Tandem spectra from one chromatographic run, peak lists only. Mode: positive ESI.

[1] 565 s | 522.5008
<peaks>
{109.0649, 0.376}
{158.9655, 0.393}
{166.0245, 0.410}
{202.1288, 0.316}
{217.0257, 0.427}
{226.9514, 0.376}
{236.1439, 0.342}
{252.8743, 0.410}
{256.1518, 0.385}
{267.1921, 0.427}
{268.1917, 0.325}
{270.3015, 0.427}
{283.0534, 0.359}
{305.2050, 0.402}
{320.8711, 0.496}
{324.9081, 0.368}
{339.8944, 0.530}
{348.2918, 0.359}
{353.2336, 0.376}
{386.2701, 0.325}
{396.7195, 0.444}
{398.0007, 0.351}
{432.7621, 0.325}
{459.2729, 0.427}
{480.2193, 0.547}
{480.5464, 0.393}
{481.5125, 0.368}
{485.8128, 0.368}
{506.3143, 0.385}
{516.3667, 0.334}
{519.3690, 0.419}
{519.4008, 0.325}
{519.5414, 0.334}
{519.8123, 0.427}
{520.4196, 0.385}
{520.5747, 1.000}
</peaks>

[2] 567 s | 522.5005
<peaks>
{151.0727, 0.565}
{165.1259, 0.613}
{175.1121, 0.710}
{177.0556, 0.565}
{184.8825, 0.951}
{199.0346, 0.984}
{214.1539, 0.677}
{224.0859, 0.758}
{235.0965, 1.000}
{239.1228, 0.581}
{262.1682, 0.758}
{270.3172, 0.565}
{271.8970, 0.822}
{293.2308, 0.645}
{309.2025, 0.645}
{312.3561, 0.903}
{320.8695, 0.935}
{321.2388, 0.806}
{327.1722, 0.661}
{332.2343, 0.597}
{337.9349, 0.839}
{340.8677, 0.887}
{351.2920, 0.774}
{392.2342, 0.629}
{396.4426, 0.597}
{439.2570, 0.661}
{449.2961, 0.661}
{455.2821, 0.645}
{473.7401, 0.822}
{478.3249, 0.597}
{478.5338, 0.565}
{501.3437, 0.629}
{519.2828, 0.629}
{519.3561, 0.693}
{519.5677, 0.693}
{520.5314, 0.677}
</peaks>

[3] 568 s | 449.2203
<peaks>
{121.1029, 0.120}
{127.1123, 0.087}
{184.8932, 0.092}
{218.0296, 0.099}
{232.1310, 0.089}
{243.1521, 0.113}
{244.8991, 0.108}
{323.2176, 0.096}
{337.1754, 0.365}
{338.1840, 0.092}
{348.2290, 0.092}
{364.8849, 0.106}
{366.1518, 0.094}
{367.2187, 0.099}
{369.7513, 0.092}
{377.1653, 0.146}
{377.2079, 0.146}
{378.2081, 0.172}
{379.2202, 0.104}
{379.2861, 0.092}
{379.8676, 0.099}
{380.1469, 0.108}
{381.3009, 0.108}
{384.1653, 0.096}
{388.7815, 0.106}
{389.1700, 0.106}
{392.2335, 1.000}
{393.2406, 0.892}
{393.3057, 0.120}
{394.2430, 0.365}
{394.2900, 0.132}
{409.2507, 0.113}
{411.2481, 0.113}
{429.2556, 0.094}
{446.2979, 0.118}
{447.1838, 0.195}
</peaks>

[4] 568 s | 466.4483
<peaks>
{124.9543, 0.422}
{137.0566, 0.372}
{147.1171, 0.402}
{198.0980, 0.402}
{236.1560, 0.412}
{237.1083, 0.490}
{242.2844, 0.333}
{243.2855, 0.392}
{251.2015, 0.382}
{262.9258, 0.363}
{265.9546, 0.412}
{290.2296, 0.363}
{297.1385, 0.412}
{322.2488, 0.441}
{325.1021, 0.372}
{327.9247, 0.372}
{381.2613, 0.353}
{408.2071, 0.824}
{409.2089, 1.000}
{410.2134, 0.353}
{416.2487, 0.363}
{418.1956, 0.471}
{430.1172, 0.363}
{444.2465, 0.480}
{446.2325, 0.363}
{459.1726, 0.284}
{460.1864, 0.402}
{463.1751, 0.569}
{463.3100, 0.314}
{463.7860, 0.422}
{464.1992, 0.343}
{464.2666, 0.529}
{464.3156, 0.774}
</peaks>

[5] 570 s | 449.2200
<peaks>
{121.1000, 0.083}
{155.1400, 0.076}
{173.0744, 0.081}
{183.1195, 0.085}
{223.0025, 0.110}
{223.1333, 0.206}
{226.9519, 0.227}
{227.0832, 0.093}
{235.9329, 0.097}
{242.9408, 0.114}
{243.1176, 0.093}
{248.8570, 0.089}
{254.0604, 0.074}
{259.1574, 0.100}
{264.9301, 0.091}
{280.1082, 0.076}
{319.1907, 0.097}
{337.1785, 0.307}
{338.1795, 0.078}
{350.1770, 0.093}
{357.8561, 0.081}
{374.1450, 0.095}
{377.2074, 0.085}
{378.2002, 0.087}
{379.2090, 0.078}
{381.2937, 0.176}
{388.4044, 0.112}
{391.2134, 0.091}
{392.2322, 1.000}
{393.2431, 0.889}
{394.2411, 0.199}
{411.2412, 0.074}
{428.0679, 0.074}
{434.2576, 0.146}
{447.2659, 0.100}
{447.3399, 0.110}
</peaks>

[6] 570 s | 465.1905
<peaks>
{171.0697, 0.296}
{179.1080, 0.384}
{197.0013, 0.392}
{201.8968, 0.368}
{226.9483, 0.304}
{228.2271, 0.288}
{235.8809, 0.328}
{242.2949, 0.432}
{243.0773, 0.296}
{243.2852, 0.384}
{258.9108, 0.424}
{265.0269, 0.304}
{315.1719, 0.304}
{330.0863, 0.376}
{330.9111, 0.304}
{369.1158, 0.328}
{378.1122, 0.288}
{391.1685, 0.296}
{401.1270, 0.392}
{403.1142, 0.288}
{408.0635, 0.464}
{408.2064, 0.312}
{409.2138, 0.712}
{410.1972, 0.400}
{411.2177, 0.368}
{425.1580, 0.360}
{459.1684, 1.000}
{463.1749, 0.448}
{463.2723, 0.872}
{463.3972, 0.304}
{465.1938, 0.328}
</peaks>

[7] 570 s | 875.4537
<peaks>
{135.1181, 0.111}
{176.1535, 0.097}
{177.0897, 0.109}
{226.9506, 0.118}
{252.8819, 0.097}
{263.1545, 0.084}
{265.9625, 0.109}
{285.1563, 0.082}
{303.9061, 0.092}
{308.8976, 0.103}
{337.1772, 0.149}
{338.1773, 0.103}
{340.1914, 0.082}
{356.3144, 0.132}
{392.2335, 0.380}
{393.2376, 0.624}
{394.2444, 0.143}
{395.2452, 0.082}
{421.2281, 0.113}
{427.3231, 0.090}
{430.9277, 0.090}
{431.1820, 0.084}
{443.2440, 0.088}
{449.3018, 1.000}
{449.9345, 0.084}
{450.3021, 0.502}
{451.3113, 0.147}
{468.8017, 0.090}
{577.3157, 0.095}
{653.4017, 0.090}
{713.8870, 0.084}
{726.3772, 0.086}
{767.4551, 0.088}
{825.8176, 0.086}
{872.6025, 0.086}
{873.2452, 0.090}
</peaks>

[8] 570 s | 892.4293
<peaks>
{107.0151, 0.105}
{226.9603, 0.111}
{242.1165, 0.074}
{263.1642, 0.065}
{277.1321, 0.070}
{287.0142, 0.074}
{291.0162, 0.062}
{319.2334, 0.065}
{362.9294, 0.068}
{367.1038, 0.074}
{392.2256, 0.135}
{394.2381, 0.065}
{401.1310, 0.070}
{408.2036, 0.320}
{409.2096, 0.111}
{422.9207, 0.070}
{433.2173, 0.068}
{449.2973, 0.147}
{457.2791, 0.073}
{465.2758, 1.000}
{466.2785, 0.526}
{466.5410, 0.161}
{467.2763, 0.121}
{467.3250, 0.062}
{468.2811, 0.111}
{469.3232, 0.122}
{470.2634, 0.067}
{531.2771, 0.065}
{550.2544, 0.063}
{559.8783, 0.079}
{592.2667, 0.068}
{690.7422, 0.068}
{760.5687, 0.071}
{767.3173, 0.063}
{847.7950, 0.062}
{890.4528, 0.065}
</peaks>

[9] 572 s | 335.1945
<peaks>
{76.9440, 0.788}
{107.9683, 0.697}
{125.1278, 0.697}
{129.9911, 0.621}
{149.0177, 0.546}
{189.1245, 0.561}
{218.8706, 0.697}
{239.1471, 0.606}
{246.1555, 0.849}
{250.1459, 0.879}
{251.0184, 0.591}
{257.1146, 0.682}
{265.9610, 1.000}
{273.2502, 0.697}
{274.9799, 0.561}
{291.1997, 0.652}
{319.2443, 0.636}
{333.1576, 0.985}
{333.2368, 0.682}
{333.3303, 0.500}
</peaks>

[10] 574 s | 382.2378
<peaks>
{127.1032, 0.569}
{137.0961, 1.000}
{143.0924, 0.754}
{185.0500, 0.569}
{195.0567, 0.662}
{226.9591, 0.923}
{244.9705, 0.708}
{255.1750, 0.584}
{261.0446, 0.554}
{301.0442, 0.831}
{305.1534, 0.692}
{315.2003, 0.861}
{315.8118, 0.723}
{335.8490, 0.754}
{338.3407, 0.677}
{360.2393, 0.708}
{367.3290, 0.569}
{379.2992, 0.677}
</peaks>

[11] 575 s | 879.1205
<peaks>
{116.0534, 0.055}
{128.1396, 0.024}
{133.0972, 0.027}
{171.8958, 0.026}
{172.1173, 0.158}
{207.1072, 0.030}
{218.1000, 0.026}
{226.9538, 0.046}
{242.9348, 0.026}
{256.1678, 0.025}
{257.0699, 0.028}
{268.0212, 0.051}
{268.8504, 0.025}
{282.7188, 0.028}
{286.9975, 0.026}
{287.0447, 0.028}
{288.0320, 0.031}
{320.8640, 0.026}
{334.8942, 0.029}
{336.9310, 0.031}
{419.2540, 0.028}
{459.8446, 0.029}
{471.1050, 1.000}
{472.1068, 0.239}
{472.7223, 0.030}
{473.1026, 0.474}
{473.8349, 0.025}
{474.1047, 0.099}
{475.1034, 0.052}
{476.1518, 0.032}
{523.6043, 0.027}
{588.9688, 0.026}
{607.1492, 0.024}
{608.7683, 0.027}
{746.8895, 0.027}
{809.8671, 0.026}
</peaks>

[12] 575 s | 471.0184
<peaks>
{116.0521, 1.000}
{128.1418, 0.205}
{133.9848, 0.217}
{162.0487, 0.190}
{164.0203, 0.217}
{171.9793, 0.157}
{172.1161, 0.926}
{174.0313, 0.149}
{174.1100, 0.168}
{185.2070, 0.190}
{200.9536, 0.254}
{224.0975, 0.164}
{265.9720, 0.138}
{268.9678, 0.187}
{285.8120, 0.134}
{286.0331, 0.302}
{309.1216, 0.168}
{329.1905, 0.220}
{338.9521, 0.134}
{341.2090, 0.149}
{345.2384, 0.142}
{391.2136, 0.157}
{397.1714, 0.161}
{397.2230, 0.168}
{409.2825, 0.138}
{439.3107, 0.134}
{460.1305, 0.142}
{467.5533, 0.131}
{468.3151, 0.243}
{468.5447, 0.459}
{469.2328, 0.134}
{469.2863, 0.235}
{469.3815, 0.119}
</peaks>

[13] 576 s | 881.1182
<peaks>
{116.0533, 0.082}
{117.0531, 0.029}
{149.9934, 0.038}
{172.1147, 0.303}
{173.1129, 0.029}
{174.1085, 0.036}
{200.9507, 0.031}
{226.9503, 0.032}
{229.1269, 0.041}
{266.1588, 0.032}
{270.0229, 0.032}
{283.1672, 0.038}
{286.0417, 0.035}
{288.0317, 0.043}
{289.1421, 0.044}
{290.0192, 0.035}
{332.1685, 0.035}
{343.8939, 0.038}
{383.1906, 0.030}
{395.1692, 0.030}
{412.2074, 0.032}
{431.9304, 0.029}
{468.0912, 0.039}
{471.1046, 1.000}
{472.1073, 0.228}
{473.1007, 0.580}
{474.1039, 0.139}
{475.0996, 0.240}
{476.1136, 0.032}
{476.4112, 0.029}
{523.1353, 0.029}
{523.6088, 0.032}
{566.8877, 0.030}
{605.8847, 0.054}
{610.9304, 0.034}
{835.8555, 0.037}
</peaks>

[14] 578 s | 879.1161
<peaks>
{105.0683, 0.074}
{116.0519, 0.055}
{133.0810, 0.063}
{143.0494, 0.055}
{158.9709, 0.089}
{172.1177, 0.246}
{226.9506, 0.059}
{268.0220, 0.059}
{288.0398, 0.059}
{291.9571, 0.065}
{299.1066, 0.060}
{327.2325, 0.077}
{341.0139, 0.062}
{344.1666, 0.058}
{362.9283, 0.093}
{367.2484, 0.059}
{390.2180, 0.060}
{408.9118, 0.072}
{444.8749, 0.058}
{469.9352, 0.062}
{471.1038, 1.000}
{472.1133, 0.176}
{473.1025, 0.181}
{474.1031, 0.098}
{475.0960, 0.056}
{482.9918, 0.073}
{510.8732, 0.058}
{525.3914, 0.062}
{541.3736, 0.067}
{582.2217, 0.056}
{589.2820, 0.060}
{601.3276, 0.060}
{629.3535, 0.069}
{704.3536, 0.066}
{809.5020, 0.056}
{877.5602, 0.056}
</peaks>

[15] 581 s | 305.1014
<peaks>
{95.0858, 0.410}
{105.0743, 0.482}
{123.1145, 0.458}
{149.1316, 0.494}
{155.8842, 0.434}
{164.1219, 0.578}
{165.1637, 0.699}
{173.1343, 1.000}
{186.9956, 0.494}
{203.0999, 0.662}
{209.1536, 0.494}
{238.9097, 0.542}
{243.2156, 0.928}
{254.2408, 0.518}
{260.8929, 0.458}
{261.2176, 0.458}
{262.2414, 0.590}
{285.8821, 0.422}
{303.1089, 0.578}
{303.1404, 0.964}
{303.1982, 0.482}
{303.2399, 0.879}
</peaks>

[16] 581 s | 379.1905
<peaks>
{142.9374, 0.655}
{158.9640, 0.810}
{179.9849, 0.724}
{226.9509, 0.672}
{275.9370, 0.793}
{295.1992, 0.672}
{303.2296, 0.690}
{303.2711, 0.604}
{340.2166, 1.000}
{341.2451, 0.793}
{356.2612, 0.914}
{376.2513, 0.638}
</peaks>

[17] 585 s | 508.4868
<peaks>
{116.0538, 0.400}
{123.0901, 0.379}
{126.9682, 0.558}
{185.0223, 0.547}
{270.3095, 0.558}
{284.3362, 0.442}
{298.9201, 0.389}
{305.1762, 0.610}
{305.9972, 0.400}
{306.8157, 0.442}
{306.9011, 0.295}
{308.9911, 0.410}
{368.2551, 0.400}
{371.1601, 1.000}
{372.6788, 0.463}
{380.2733, 0.463}
{381.3334, 0.442}
{420.8227, 0.410}
{423.1650, 0.495}
{434.2480, 0.400}
{437.2346, 0.379}
{440.1688, 0.421}
{441.2884, 0.442}
{442.2838, 0.516}
{465.3275, 0.421}
{466.3906, 0.421}
{467.3107, 0.442}
{468.7658, 0.484}
{499.3606, 0.526}
{505.2793, 0.473}
{505.3907, 0.421}
{505.5562, 0.442}
{506.3383, 0.452}
{506.5634, 0.526}
</peaks>

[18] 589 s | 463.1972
<peaks>
{177.1344, 0.594}
{205.1611, 0.743}
{206.1600, 0.608}
{210.1159, 0.662}
{235.1232, 0.649}
{248.7625, 0.473}
{267.1331, 0.581}
{277.2476, 0.689}
{289.6900, 0.594}
{295.1720, 0.568}
{330.2630, 0.703}
{331.1315, 0.676}
{339.1897, 0.486}
{359.2158, 0.486}
{363.1337, 0.540}
{384.1643, 0.514}
{389.2134, 0.608}
{392.3669, 0.514}
{393.2130, 0.486}
{395.2101, 0.514}
{396.8456, 0.716}
{400.2453, 0.460}
{416.1298, 1.000}
{445.3658, 0.568}
{460.3883, 0.514}
{461.1547, 0.784}
{461.3779, 0.500}
</peaks>

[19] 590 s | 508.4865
<peaks>
{122.1032, 0.406}
{135.0070, 0.459}
{144.0769, 0.719}
{156.0259, 0.584}
{156.1080, 0.448}
{185.0119, 0.406}
{188.1076, 0.479}
{195.1176, 0.406}
{253.1759, 0.531}
{256.3018, 0.469}
{262.1094, 0.438}
{262.8961, 0.396}
{270.3126, 0.542}
{301.2233, 0.479}
{308.8972, 0.594}
{314.3208, 0.448}
{325.2592, 0.438}
{336.2534, 0.406}
{344.1776, 0.396}
{371.1542, 0.625}
{372.1765, 1.000}
{373.2290, 0.417}
{376.1989, 0.448}
{400.2423, 0.521}
{437.2396, 0.385}
{438.2402, 0.427}
{457.3467, 0.542}
{467.8065, 0.448}
{478.7806, 0.417}
{487.8054, 0.396}
{499.3620, 0.563}
{500.3536, 0.438}
{506.2631, 0.448}
{506.3160, 0.490}
{506.4019, 0.521}
</peaks>

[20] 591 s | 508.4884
<peaks>
{131.0684, 0.847}
{159.0805, 0.570}
{167.0178, 0.556}
{177.1079, 0.792}
{179.1875, 0.570}
{188.1076, 0.903}
{201.9586, 0.722}
{232.0757, 0.639}
{232.1369, 0.570}
{254.1424, 0.875}
{271.3090, 0.570}
{280.1210, 0.722}
{291.8276, 0.556}
{297.1547, 0.556}
{341.2303, 0.583}
{349.2015, 0.625}
{351.1490, 0.611}
{357.2571, 0.833}
{373.2711, 0.666}
{373.7172, 0.736}
{374.8991, 0.666}
{377.2067, 0.570}
{379.1803, 0.597}
{417.7428, 0.694}
{426.1302, 0.666}
{442.1588, 0.736}
{443.4024, 0.611}
{453.7847, 0.583}
{471.1018, 0.889}
{471.7957, 0.666}
{483.9626, 0.570}
{499.3478, 1.000}
{505.3338, 0.625}
{506.3025, 0.861}
{508.4913, 0.666}
</peaks>

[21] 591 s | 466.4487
<peaks>
{137.0632, 0.468}
{155.1472, 0.628}
{157.9581, 0.564}
{173.0165, 0.490}
{179.0011, 0.447}
{181.0516, 0.372}
{235.0957, 0.553}
{243.2910, 0.553}
{247.7904, 0.372}
{329.2368, 0.436}
{344.2697, 0.510}
{361.1983, 0.362}
{371.8806, 0.383}
{383.1780, 0.490}
{399.1678, 0.436}
{404.2574, 0.479}
{409.3420, 0.394}
{425.2268, 0.425}
{427.2441, 0.458}
{437.3558, 0.383}
{444.2283, 0.425}
{463.2899, 0.819}
{463.7795, 1.000}
{464.2964, 0.490}
{464.4980, 0.575}
</peaks>

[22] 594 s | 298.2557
<peaks>
{109.0627, 0.328}
{109.0980, 0.284}
{112.0884, 0.299}
{133.0856, 0.284}
{134.0907, 0.373}
{146.0471, 0.403}
{161.0166, 0.276}
{195.1205, 0.291}
{198.9724, 0.291}
{206.2001, 0.343}
{215.8486, 0.314}
{221.1372, 0.306}
{223.1361, 0.261}
{223.2168, 0.269}
{226.9504, 0.321}
{229.2111, 0.500}
{237.0803, 0.269}
{240.2282, 0.276}
{248.1730, 0.351}
{251.1991, 0.261}
{252.8793, 0.306}
{253.2042, 0.343}
{257.2484, 1.000}
{258.2569, 0.321}
{283.1758, 0.440}
{284.1792, 0.366}
{289.6903, 0.381}
{292.0864, 0.299}
{296.1543, 0.321}
</peaks>

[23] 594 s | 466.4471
<peaks>
{119.0812, 0.359}
{127.0358, 0.373}
{192.1079, 0.246}
{197.9716, 0.282}
{242.2851, 0.282}
{243.0772, 0.324}
{243.9373, 0.275}
{250.8759, 0.261}
{265.9618, 0.303}
{270.2746, 0.268}
{327.1498, 0.268}
{329.1830, 0.310}
{329.2479, 0.289}
{348.1318, 0.254}
{349.7599, 0.275}
{352.1756, 0.324}
{369.2380, 0.359}
{399.2121, 0.246}
{407.3842, 0.261}
{425.7981, 0.246}
{447.3295, 0.261}
{455.9267, 0.246}
{463.2953, 0.712}
{463.7811, 1.000}
{464.2670, 0.331}
{464.3003, 0.549}
</peaks>

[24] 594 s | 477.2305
<peaks>
{172.1149, 0.585}
{193.0607, 1.000}
{214.1243, 0.631}
{256.3045, 0.631}
{270.3074, 0.615}
{295.1141, 0.646}
{332.2288, 0.538}
{337.1335, 0.615}
{340.9367, 0.538}
{377.1762, 0.830}
{417.2554, 0.600}
{419.2006, 0.538}
{428.1501, 0.707}
{429.2831, 0.738}
{433.2585, 0.569}
{439.1310, 0.631}
{440.9384, 0.600}
{441.2676, 0.677}
{443.7886, 0.677}
{450.3522, 0.585}
{457.3427, 0.600}
{459.2765, 0.723}
{474.0943, 0.692}
{474.3491, 0.615}
{474.8398, 0.938}
{475.1000, 0.800}
{475.1564, 0.646}
{475.3758, 0.754}
</peaks>

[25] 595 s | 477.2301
<peaks>
{107.0872, 0.412}
{121.0153, 0.412}
{153.0553, 0.856}
{159.9631, 0.423}
{163.1169, 0.516}
{172.1151, 0.423}
{173.1190, 0.495}
{181.1217, 0.444}
{221.1375, 0.433}
{233.1932, 0.464}
{242.2870, 1.000}
{256.2602, 0.361}
{318.9635, 0.412}
{362.8729, 0.382}
{365.1907, 0.526}
{393.1447, 0.371}
{410.1608, 0.402}
{419.2297, 0.464}
{443.3910, 0.454}
{444.3175, 0.412}
{460.2972, 0.361}
{475.0918, 0.320}
{475.2824, 0.783}
</peaks>

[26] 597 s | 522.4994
<peaks>
{165.1258, 0.212}
{177.1163, 0.364}
{184.8796, 0.236}
{221.1375, 0.248}
{231.1133, 0.273}
{268.2961, 0.224}
{270.3160, 0.455}
{282.1169, 0.236}
{289.9176, 0.236}
{318.8604, 0.218}
{319.0737, 0.261}
{344.2299, 0.242}
{345.2423, 0.218}
{381.2999, 0.267}
{384.1945, 0.255}
{386.8585, 0.261}
{388.0126, 0.242}
{388.8515, 0.248}
{415.9075, 0.230}
{438.9939, 0.261}
{440.1412, 0.291}
{455.1628, 0.255}
{456.8370, 0.218}
{469.3279, 0.230}
{478.1373, 0.212}
{478.2026, 0.218}
{480.5086, 0.515}
{481.3321, 0.242}
{482.3629, 0.230}
{483.3118, 0.236}
{488.3206, 0.285}
{519.4691, 0.261}
{520.3187, 0.291}
{520.3998, 0.248}
{520.4628, 0.230}
{520.5811, 1.000}
</peaks>

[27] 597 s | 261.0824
<peaks>
{100.0748, 0.495}
{129.0174, 0.391}
{132.0570, 0.562}
{146.0593, 0.410}
{148.0477, 0.495}
{258.0951, 0.352}
{258.3253, 0.619}
{259.0790, 0.372}
{259.1095, 0.391}
{259.1630, 0.505}
{259.2158, 0.362}
{259.2815, 1.000}
</peaks>

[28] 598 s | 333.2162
<peaks>
{95.0871, 0.278}
{109.0650, 0.200}
{117.0727, 0.265}
{119.0851, 0.317}
{121.1048, 0.578}
{122.1013, 0.235}
{123.1061, 0.239}
{128.0609, 0.200}
{131.0863, 0.370}
{133.1012, 0.213}
{135.1182, 0.348}
{147.0809, 0.330}
{147.1158, 0.600}
{161.1326, 0.417}
{167.1444, 0.217}
{169.1235, 0.283}
{171.1181, 0.230}
{186.1385, 0.217}
{187.1486, 0.278}
{191.1796, 0.752}
{200.8635, 0.230}
{203.1787, 0.426}
{213.1823, 0.217}
{221.0932, 0.213}
{235.1697, 0.261}
{238.1851, 0.213}
{245.1994, 0.204}
{245.2277, 0.352}
{249.1881, 0.213}
{259.2040, 0.261}
{259.2422, 0.213}
{269.2231, 0.635}
{270.2250, 0.291}
{277.2286, 0.261}
{287.2385, 1.000}
{288.2382, 0.322}
</peaks>

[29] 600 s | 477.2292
<peaks>
{107.0647, 0.500}
{126.0668, 0.396}
{135.0444, 0.417}
{135.0929, 0.573}
{145.8816, 0.573}
{148.0696, 0.406}
{149.0665, 0.584}
{153.0529, 1.000}
{171.0657, 0.584}
{172.0683, 0.438}
{185.7873, 0.490}
{196.1954, 0.406}
{201.0695, 0.375}
{204.1115, 0.605}
{207.1304, 0.563}
{211.1014, 0.386}
{228.2320, 0.386}
{239.1505, 0.605}
{256.2655, 0.521}
{256.3032, 0.438}
{265.9028, 0.490}
{279.9089, 0.417}
{283.0639, 0.427}
{299.1659, 0.417}
{305.2438, 0.521}
{317.1256, 0.448}
{407.0319, 0.417}
{413.2578, 0.406}
{437.1910, 0.417}
{439.2655, 0.490}
{459.2694, 0.500}
{474.3615, 0.531}
{475.1099, 0.552}
{475.3148, 0.458}
{475.4049, 0.479}
{477.2340, 0.386}
</peaks>

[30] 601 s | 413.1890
<peaks>
{88.8714, 0.534}
{114.0565, 0.616}
{129.9913, 0.753}
{144.1061, 0.699}
{159.0761, 0.479}
{187.9254, 0.603}
{189.1714, 0.849}
{209.0335, 0.479}
{217.1140, 0.521}
{223.1605, 0.630}
{245.1194, 0.726}
{271.1561, 0.521}
{275.1321, 0.589}
{276.1563, 0.616}
{286.0885, 0.534}
{301.1361, 0.616}
{333.2798, 0.562}
{345.0431, 0.534}
{348.7159, 0.548}
{371.1685, 0.452}
{390.9664, 0.712}
{410.4716, 0.740}
{411.3102, 0.479}
{411.3492, 0.370}
{411.4784, 1.000}
</peaks>

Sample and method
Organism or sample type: Cyanobacteria
Mass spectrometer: maXis
Preparation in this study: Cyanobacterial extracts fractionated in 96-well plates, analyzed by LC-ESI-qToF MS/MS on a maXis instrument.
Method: LC-ESI-qToF MS/MS, maXis
Title: Cyanobacteria
